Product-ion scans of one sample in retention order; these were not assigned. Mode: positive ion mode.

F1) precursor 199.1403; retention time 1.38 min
# above 33% of base peak
114.9717; 130.0863; 181.1337
# 8-33%
110.0743; 120.0841; 128.9498; 129.1067; 147.1151; 152.0953; 153.1373; 157.1439; 158.0058; 168.0885; 170.9988; 174.9942; 176.0250; 177.9588; 178.0947; 178.1338; 182.1429; 195.0188; 196.0922

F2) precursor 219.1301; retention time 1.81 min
# above 33% of base peak
86.0969; 156.0770; 157.1347
# 8-33%
110.0705; 157.0793; 175.1250; 185.1264; 219.1280
# below 8%
84.0830; 95.0596; 104.0787; 111.0748; 120.0828; 127.0863; 158.1367; 161.0902; 173.1464; 178.1030; 180.1243; 186.1359; 201.0869; 207.1256

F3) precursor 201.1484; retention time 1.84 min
# above 33% of base peak
86.0966; 175.1208; 201.1482
# below 8%
84.0807; 87.0989; 116.0686; 118.9431; 129.1009; 130.1007; 156.1131; 157.1094; 158.0929; 176.1204; 177.1118; 188.0669; 199.1820

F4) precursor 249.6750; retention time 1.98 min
# above 33% of base peak
86.0967; 175.1202; 199.1817
# 8-33%
200.1841; 227.1756
# below 8%
84.0809; 87.0990; 112.0872; 130.0984; 140.0815; 158.0921; 176.1219; 185.1034; 228.1810

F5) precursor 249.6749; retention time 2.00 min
# above 33% of base peak
86.0966; 175.1197; 199.1810
# 8-33%
200.1831; 227.1762
# below 8%
87.1002; 112.0897; 116.0706; 140.0824; 158.0914; 176.1227; 228.1826

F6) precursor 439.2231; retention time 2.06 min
# above 33% of base peak
354.1721; 354.6767
# 8-33%
110.0710; 143.1182; 171.1151; 215.1414; 227.1037; 355.1728; 389.6845; 439.2249
# below 8%
120.0807; 129.0995; 136.0800; 161.0946; 162.1024; 173.1295; 199.1052; 258.1117; 356.1447; 396.1499; 437.2145; 437.2372

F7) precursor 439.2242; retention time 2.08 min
# above 33% of base peak
354.1729
# 8-33%
110.0712; 143.1168; 171.1131; 215.1382; 354.6748; 355.1740; 389.6945; 439.2251
# below 8%
129.1047; 172.1149; 176.0852; 199.1095; 221.1059; 227.1024; 249.0955; 267.1100; 352.2012; 356.1458; 390.1936; 396.1544; 437.2095

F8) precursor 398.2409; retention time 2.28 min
# above 33% of base peak
86.0965; 175.1213; 187.1462; 199.1807; 227.1766; 398.2404
# 8-33%
120.0797; 129.1006; 130.0910; 136.0749; 141.1042; 200.1840; 215.1422; 228.1818; 229.1549; 244.1644; 285.1551; 298.2119; 341.1814; 341.6978; 384.1878; 396.2116

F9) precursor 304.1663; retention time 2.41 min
# above 33% of base peak
86.0965; 120.0802; 159.0924; 205.0981; 287.1402; 304.1631
# 8-33%
84.0828; 110.0711; 116.0689; 118.0860; 129.1023; 132.0819; 136.0774; 144.0826; 147.1095; 157.1353; 170.0633; 175.1213; 185.1275; 188.0687; 229.1200; 302.2022

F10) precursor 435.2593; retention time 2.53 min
# above 33% of base peak
185.1656; 213.1604; 329.1843; 329.6834
# 8-33%
86.0963; 199.1085; 227.1049; 330.1862; 435.2610
# below 8%
120.0798; 129.1030; 147.1119; 186.1689; 201.1216; 204.1344; 214.1618; 215.1407; 318.1776; 330.6839; 340.1840; 431.2653; 433.2571

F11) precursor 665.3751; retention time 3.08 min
# above 33% of base peak
665.3752
# 8-33%
86.0960; 120.0807; 129.1022; 156.0800; 160.0798; 187.1086; 201.1236; 215.1423; 229.1205; 229.1573; 230.1416; 286.1505; 385.1869; 605.8467; 662.3049; 662.3568; 662.7971; 662.8278; 663.3133; 663.3748; 663.8472

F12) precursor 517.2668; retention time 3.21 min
# above 33% of base peak
86.0960; 110.0727; 120.0801; 129.1017; 132.1046; 136.0739; 143.1215; 175.1172; 197.1357; 215.1418; 286.1823; 415.2173; 435.1892; 506.2307; 515.2540
# 8-33%
150.0606; 155.0821; 173.1300; 183.1469; 247.1461; 286.1434; 316.1492

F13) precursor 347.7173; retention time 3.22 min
# above 33% of base peak
86.0965; 132.1025; 223.1563
# 8-33%
110.0718; 178.1356; 203.1402; 251.1527; 282.1701
# below 8%
84.0434; 120.0809; 133.1038; 160.0430; 185.1315; 201.1246; 224.1589; 233.1434; 247.1514; 252.1511; 283.1747; 302.1599; 322.1850; 344.1690

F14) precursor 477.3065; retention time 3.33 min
# above 33% of base peak
86.0967; 199.1816; 227.1763; 340.2633; 477.3044
# 8-33%
228.1797; 256.1275; 284.1249; 364.2251; 364.7242
# below 8%
120.0831; 129.1046; 155.0820; 215.1409; 218.1492; 229.1544; 263.1400; 307.6832; 341.2626; 369.2146; 397.2089; 475.2822

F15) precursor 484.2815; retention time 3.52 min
# above 33% of base peak
86.0972; 120.0798; 129.1042; 161.0906; 212.1063; 214.1194; 245.1868; 421.2167
# 8-33%
110.0691; 125.0707; 163.1079; 167.1189; 169.1007; 169.1366; 171.1122; 180.1082; 187.0726; 243.1304; 313.1514; 481.2679; 482.2001; 482.6713

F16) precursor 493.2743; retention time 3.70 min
# above 33% of base peak
86.0960; 173.0943; 173.1290; 201.1229; 229.1531
# 8-33%
104.0519; 120.0781; 129.1011; 136.0752; 143.1199; 146.1002; 159.0896; 161.0934; 174.1302; 203.0778; 215.1420; 484.2748; 487.3345; 490.2685; 490.2875; 491.2299; 491.2765

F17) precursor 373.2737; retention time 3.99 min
# above 33% of base peak
160.0420; 355.2681; 373.2770
# 8-33%
84.0454; 84.0792; 140.1067; 143.0813; 151.0453; 159.1141; 161.0906; 163.1064; 166.0874; 195.1513; 203.1077; 216.1403; 287.7972; 306.1241; 326.1367; 330.8955; 355.2206; 367.1848; 371.2105

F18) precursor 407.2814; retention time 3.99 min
# above 33% of base peak
86.0974; 98.0619; 135.1191; 143.0836; 146.0640; 160.0432; 161.0926; 171.1175; 210.0924; 211.1517; 215.1431; 225.1662; 247.1082; 323.1388; 353.2480; 365.4263; 371.2568; 372.2561; 373.2784; 389.2644; 390.2683; 401.2264

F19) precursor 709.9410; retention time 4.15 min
# above 33% of base peak
709.9405
# 8-33%
86.0938; 120.0838; 129.1021; 136.0731; 189.0836; 201.0709; 201.1233; 204.1019; 212.1113; 214.1171; 244.1685; 255.1423; 306.1431; 327.1945; 357.1859; 546.8404; 624.3730; 671.3553; 706.4086; 707.8553; 708.3657

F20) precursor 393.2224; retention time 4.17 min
# above 33% of base peak
393.2247
# 8-33%
144.0683; 160.0408; 375.2159; 376.2423; 391.2063
# below 8%
100.0430; 104.0554; 114.0346; 126.0539; 145.1001; 215.1348; 223.1559; 241.1979; 264.1631; 269.0891; 313.2057; 354.1876; 355.2684; 369.1759; 375.2634; 376.1340

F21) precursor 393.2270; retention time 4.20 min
# above 33% of base peak
160.0422; 393.2244
# 8-33%
98.0311; 132.1039; 136.0810; 163.1053; 171.1106; 176.0233; 204.0552; 215.1435; 270.1561; 270.2238; 275.1566; 311.2206; 322.2082; 328.3651; 338.1165; 340.1574; 375.2227; 376.1107; 385.1797; 387.2016

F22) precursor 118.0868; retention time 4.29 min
# above 33% of base peak
118.0866
# below 8%
81.0272

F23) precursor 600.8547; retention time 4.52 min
# above 33% of base peak
86.0972; 129.1027; 159.0788; 270.1822; 392.2807; 547.3287; 597.7958; 598.7149; 600.8579
# 8-33%
120.0797; 143.1216; 171.1147; 187.0698; 229.1451; 242.1519; 311.1874; 357.1763; 506.2475; 597.2787; 598.3359; 598.3661; 599.3450

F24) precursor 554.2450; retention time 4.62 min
# above 33% of base peak
554.2413
# 8-33%
86.0968; 500.2165; 536.2443
# below 8%
114.0358; 132.1417; 146.0594; 147.1122; 160.0390; 163.1081; 183.1660; 215.1372; 221.1169; 228.1225; 245.1025; 317.2086; 435.4915; 440.2712; 482.7216; 518.2239; 524.2929; 551.3389

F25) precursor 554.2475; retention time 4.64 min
# above 33% of base peak
554.2444
# 8-33%
86.0945; 106.0629; 114.0552; 129.1053; 143.0836; 159.1170; 160.0440; 163.1130; 215.1458; 229.1487; 440.2764; 500.2109; 518.2231; 536.2228
# below 8%
120.0922; 199.1884; 228.1251; 292.1033; 365.1696; 501.2141; 527.6210

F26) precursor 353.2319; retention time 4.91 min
# above 33% of base peak
353.2270
# 8-33%
107.0644; 114.0565; 125.0986; 131.0865; 147.1161; 156.9081; 170.1098; 175.1512; 177.1048; 179.0283; 196.1459; 201.1655; 205.1204; 223.1470; 287.1109; 299.2128; 305.1541; 333.1610; 337.2534; 351.1328; 351.2199

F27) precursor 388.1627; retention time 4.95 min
# above 33% of base peak
82.0627; 125.0751; 144.0648; 145.1007; 157.0994; 160.0434; 165.0668; 181.1280; 228.1236; 229.1626; 252.1837; 253.1665; 261.1313; 304.1063; 353.2577; 355.2656; 369.2463; 371.2640; 373.2826
# 8-33%
108.0449; 262.1259; 323.1175

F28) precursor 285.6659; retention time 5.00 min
# above 33% of base peak
224.1282; 233.1290; 251.1414; 260.1455
# 8-33%
200.1149; 206.1126; 215.1231; 236.1413; 242.1315; 263.1566; 272.1547; 274.1605
# below 8%
81.0707; 95.0876; 147.1173; 166.0897; 197.1057; 203.0968; 216.1122; 254.1467; 254.7868; 275.1498

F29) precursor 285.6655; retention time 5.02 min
# above 33% of base peak
224.1282; 233.1313; 242.1385; 251.1413; 260.1470; 272.1576
# 8-33%
81.0706; 206.1159; 215.1224; 253.1134; 254.1418; 263.1546; 269.1520; 283.1654
# below 8%
160.1238; 197.1031; 203.0599; 209.1205; 224.8472; 262.1540; 271.1248; 272.1053

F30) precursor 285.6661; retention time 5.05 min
# above 33% of base peak
215.1207; 224.1257; 233.1335; 242.1378; 251.1420; 260.1473; 272.1534
# 8-33%
161.1331; 172.0922; 181.0904; 182.1045; 187.0898; 200.1222; 203.1102; 206.1135; 245.1355; 253.1789; 263.1490; 265.1790; 269.1514; 274.1557; 283.1656

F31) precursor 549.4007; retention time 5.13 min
# above 33% of base peak
549.4003
# 8-33%
86.0965; 159.1093; 161.0903; 417.1699; 427.1965; 445.2010; 463.2117; 508.2096
# below 8%
114.0567; 120.0834; 160.0464; 175.1194; 211.1452; 247.8065; 373.2668; 408.2942; 409.1476; 409.1844; 464.2221; 481.2210; 496.3511

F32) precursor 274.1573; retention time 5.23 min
# above 33% of base peak
224.1261; 233.1323; 272.1530
# 8-33%
121.0292; 169.0717; 195.1050; 195.1401; 197.0888; 202.1304; 206.1206; 214.0266; 214.1006; 215.0626; 215.1227; 242.1409; 253.9904; 254.1382; 256.1625; 260.1466; 263.1445; 265.0536; 268.0421

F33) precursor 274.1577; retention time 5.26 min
# above 33% of base peak
215.1175; 224.1275; 233.1367; 242.1409; 251.1425; 260.1440; 263.1500; 272.1559
# 8-33%
95.0828; 149.0604; 151.1474; 159.1169; 199.1018; 205.0991; 209.2635; 232.0889; 235.1304; 250.1287; 254.1424; 255.1682; 263.1204; 269.9047

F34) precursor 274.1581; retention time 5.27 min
# above 33% of base peak
215.1229; 224.1232; 233.1312; 242.1383; 272.1545
# 8-33%
131.9734; 148.0744; 165.0679; 172.1229; 178.0888; 192.0845; 196.0924; 203.0871; 206.1188; 207.0546; 213.0726; 215.0798; 231.0983; 233.1907; 253.8147; 260.1541; 263.1518

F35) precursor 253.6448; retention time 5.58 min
# above 33% of base peak
224.1279; 233.1331; 242.1360
# 8-33%
86.0945; 141.0625; 156.0177; 159.1183; 161.1134; 170.0786; 171.0360; 176.0823; 179.0596; 191.0990; 193.0369; 197.0283; 215.1174; 224.8435; 229.1002; 229.7939; 234.1326; 237.2177; 247.1052

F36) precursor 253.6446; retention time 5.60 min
# above 33% of base peak
98.0605; 170.0784; 215.0595; 215.1216; 224.1276; 233.1338; 242.1386; 251.1413
# 8-33%
115.0605; 119.0879; 159.0555; 160.0430; 161.1371; 173.0888; 176.0020; 183.0854; 203.0819; 223.1249; 227.8542; 230.0782; 242.9977; 243.7357

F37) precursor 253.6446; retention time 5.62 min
# above 33% of base peak
233.1342; 242.1362
# 8-33%
96.0436; 107.0856; 145.1003; 170.0806; 174.1338; 178.0798; 179.0863; 188.0901; 194.7696; 196.0915; 222.1164; 223.1116; 224.1299; 227.8431; 231.8445; 232.1135; 235.1174; 241.1198; 242.2067; 244.1249

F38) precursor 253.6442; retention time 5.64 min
# above 33% of base peak
224.1237; 233.1365; 242.1344
# 8-33%
82.0719; 119.0588; 152.0793; 170.0758; 170.1735; 177.0873; 185.1276; 193.1045; 206.1127; 206.8329; 209.9640; 226.0816; 226.1111; 232.1074; 233.0689; 233.1129; 241.1219; 245.1258; 251.0961

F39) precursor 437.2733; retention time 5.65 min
# above 33% of base peak
355.2632
# 8-33%
147.1168; 161.1295; 185.1350; 259.1673; 274.1563; 303.0848; 338.2498; 345.1382; 355.1779; 356.2649; 373.2750; 393.2059; 401.2488; 409.1736; 409.2080; 409.7322; 410.1893; 413.2417; 427.1846; 428.2686; 435.2853

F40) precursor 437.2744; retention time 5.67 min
# above 33% of base peak
355.2684
# 8-33%
145.1003; 155.0873; 239.1740; 245.1595; 245.1887; 312.1661; 333.0927; 335.1877; 356.2651; 385.1772; 393.2185; 409.1809; 409.2408; 427.1961; 435.2690
# below 8%
212.1288; 214.1931; 303.2461; 408.1586; 426.1837; 435.7260

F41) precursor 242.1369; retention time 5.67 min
# above 33% of base peak
224.1239; 233.1305; 242.1372
# 8-33%
95.0883; 107.0850; 129.0470; 134.0352; 168.0844; 170.0805; 177.0848; 178.0768; 179.0812; 183.0835; 192.0904; 194.1104; 201.0120; 203.0735; 206.1101; 215.1182; 219.0689; 231.0230; 239.0743

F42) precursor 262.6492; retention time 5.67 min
# above 33% of base peak
224.1288; 233.1315; 242.1369; 251.1410
# 8-33%
102.9089; 151.0586; 176.0793; 179.0959; 213.1662; 215.1211; 241.2956; 259.2166; 261.1212
# below 8%
130.0794; 165.1668; 166.0716; 185.0838; 195.9839; 229.1572; 241.1305; 245.1420; 260.1512

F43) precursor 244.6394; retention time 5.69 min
# above 33% of base peak
224.1261; 233.1301; 242.1371
# 8-33%
225.1307
# below 8%
82.0716; 105.0701; 107.0875; 117.0724; 169.0674; 170.0778; 171.0845; 183.0869; 196.0935; 199.0980; 204.7635; 205.0950; 215.1235; 225.1608; 233.2331; 234.1380; 235.1032; 243.1387

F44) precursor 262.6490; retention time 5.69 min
# above 33% of base peak
233.1306; 242.1385
# 8-33%
137.0558; 145.1023; 158.0768; 169.1029; 174.0989; 185.0406; 190.0898; 192.0344; 197.1057; 198.0891; 199.1490; 224.1262; 260.1379; 261.0428; 261.1286
# below 8%
136.9217; 148.1222; 196.0545; 215.1206; 261.0710

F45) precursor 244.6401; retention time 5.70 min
# above 33% of base peak
224.1266; 233.1323; 242.1359
# 8-33%
109.1000; 215.1191; 233.1030; 234.1357
# below 8%
91.0551; 131.0893; 143.0519; 170.0783; 172.1262; 181.0759; 185.0980; 192.1260; 197.1008; 205.0985; 206.1118; 210.1263; 231.0845; 233.2731; 240.1918

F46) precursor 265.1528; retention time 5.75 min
# above 33% of base peak
224.1254; 233.1304; 242.1373
# 8-33%
170.0782; 215.1208; 217.0745; 243.1447; 251.1436; 254.1474
# below 8%
81.0702; 107.0864; 159.1272; 160.0831; 160.1844; 165.0659; 175.1817; 177.0873; 179.0841; 197.1069; 213.0753; 228.2715; 234.1335

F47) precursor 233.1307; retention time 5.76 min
# above 33% of base peak
224.1257; 233.1309
# 8-33%
139.0094; 150.0562; 163.0410; 170.0783; 183.0923; 185.0672; 186.0885; 189.0428; 197.0840; 215.1169; 225.1576; 231.1041

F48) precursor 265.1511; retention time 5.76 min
# above 33% of base peak
224.1239; 233.1318; 242.1344
# 8-33%
159.1206; 206.1178; 215.1199; 233.0991; 251.1399
# below 8%
131.0854; 147.1171; 150.0620; 156.0618; 170.0745; 190.0995; 191.0872; 193.1022; 195.0975; 197.1109; 231.1420; 254.1418; 257.1192; 263.1321

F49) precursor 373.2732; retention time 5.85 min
# above 33% of base peak
355.2650; 357.2802
# 8-33%
119.0856; 135.1167; 145.1033; 147.1178; 161.1346; 180.1044; 195.1436; 197.1318; 199.1492; 213.1636; 229.1966; 337.2530; 356.2689
# below 8%
93.0719; 186.1395; 239.1769; 257.1731; 275.2007; 331.0843; 358.2819

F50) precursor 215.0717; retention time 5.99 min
# above 33% of base peak
184.1150; 215.0713
# 8-33%
95.1314; 103.0081; 109.0770; 121.0194; 123.0894; 152.9939; 153.0256; 158.9973; 180.0875; 197.1584; 204.0649; 211.1188; 212.1069
# below 8%
140.9100; 150.9789; 190.1201; 190.9887; 193.0016

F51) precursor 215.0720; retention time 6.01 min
# above 33% of base peak
215.0710
# 8-33%
184.1151; 204.0639; 206.0671
# below 8%
85.0264; 103.0035; 111.9640; 131.9299; 133.9242; 156.0857; 160.0119; 168.0820; 172.0741; 174.1069; 183.0202; 190.0879; 191.9899; 199.0542; 209.0346; 212.1035; 213.0741

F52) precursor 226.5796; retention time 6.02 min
# above 33% of base peak
131.9751; 184.1118; 214.0513; 215.0386; 215.0742
# 8-33%
103.9389; 131.0872; 144.0058; 149.9888; 156.0751; 167.0777; 181.0438; 190.0528; 200.0370; 203.7580; 204.0625; 212.1012; 213.0756; 216.0759; 217.0316; 223.2688; 224.0349

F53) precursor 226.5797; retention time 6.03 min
# above 33% of base peak
215.0729
# 8-33%
177.0668; 190.0380; 200.0402; 204.9623; 206.0728; 212.1093; 214.0579; 224.0566
# below 8%
114.9645; 131.9728; 140.9514; 168.0785; 197.0636; 201.0372; 204.0659; 204.9431; 205.0674; 212.1434; 225.0763

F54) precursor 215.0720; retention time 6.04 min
# above 33% of base peak
215.0721
# 8-33%
204.0664; 212.1069
# below 8%
103.0110; 110.1048; 118.0461; 124.0481; 139.0276; 169.0210; 171.1191; 174.9586; 184.1111; 194.1070; 195.0692; 195.9153; 197.0927; 200.0365; 201.0795; 203.7617; 206.0124; 206.0619; 206.2313

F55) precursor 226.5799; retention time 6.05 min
# above 33% of base peak
215.0730
# 8-33%
99.9019; 184.1133; 200.0402; 204.0658; 206.0543; 212.1112; 213.1224; 214.0545; 224.0755
# below 8%
107.0514; 116.9852; 131.9727; 135.1181; 162.9703; 168.0385; 171.0690; 186.9602; 190.9918; 195.0155; 209.1647; 215.8968

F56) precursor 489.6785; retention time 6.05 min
# above 33% of base peak
342.1191; 489.6772
# 8-33%
114.0346; 167.1123; 316.0868; 319.1081; 328.1018; 333.0694; 333.1258; 334.1030; 335.1908; 341.2198; 409.2276; 417.1614; 484.0097
# below 8%
86.0977; 104.0544; 184.0762; 208.1068; 435.1475; 443.3099; 474.3407

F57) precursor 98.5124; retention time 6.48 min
# above 33% of base peak
87.0048; 96.0093
# 8-33%
90.9510; 96.0384

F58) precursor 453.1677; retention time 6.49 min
# above 33% of base peak
453.1674
# 8-33%
85.0378; 88.0396; 106.0493; 114.0339; 155.0116; 160.0443; 211.1096; 212.1270; 218.1129; 241.1914; 270.0752; 277.1229; 309.0380; 313.8729; 333.0886; 402.1199; 405.3778; 417.6981; 437.2256; 437.2692; 451.3219

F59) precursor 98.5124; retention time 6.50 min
# above 33% of base peak
98.5121
# 8-33%
86.0049; 87.0027; 96.0103

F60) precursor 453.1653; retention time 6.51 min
# above 33% of base peak
453.1686
# 8-33%
140.0680; 160.0444; 176.1543; 195.1331; 201.0713; 205.0832; 209.1375; 217.0653; 227.1817; 227.1964; 256.0981; 269.1112; 280.2424; 327.1714; 328.7268; 391.2061; 404.6733; 417.3016; 443.9794; 444.2462; 451.2419

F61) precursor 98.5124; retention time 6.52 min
# above 33% of base peak
82.9962; 87.0036; 96.0096
# 8-33%
97.0096

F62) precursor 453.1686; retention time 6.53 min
# above 33% of base peak
453.1693
# 8-33%
119.0859; 141.0487; 143.0830; 169.0606; 179.1357; 209.1493; 215.0586; 247.1831; 280.2341; 284.0641; 302.2194; 348.6706; 367.2622; 368.1424; 398.2850; 413.8502; 423.7612; 430.1261; 434.2212; 441.2453; 451.2375

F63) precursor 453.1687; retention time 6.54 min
# above 33% of base peak
453.1667
# 8-33%
129.0487; 277.1835; 287.2427; 332.8386; 371.2531; 387.2322; 410.2225; 414.0887; 438.5146; 445.2824; 451.2194
# below 8%
145.1002; 227.1863; 260.1015; 279.0573; 336.2023; 342.3229; 348.1695; 370.2747; 419.2667; 436.2504

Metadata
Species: Mus musculus
Instrument: maXis
Method: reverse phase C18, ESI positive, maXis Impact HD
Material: feces
Extract: ethanol-water (9:1)
Title: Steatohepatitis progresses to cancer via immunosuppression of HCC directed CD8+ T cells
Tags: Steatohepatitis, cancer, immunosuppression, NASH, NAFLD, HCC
